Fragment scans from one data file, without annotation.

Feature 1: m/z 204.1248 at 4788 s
204.1248   1000
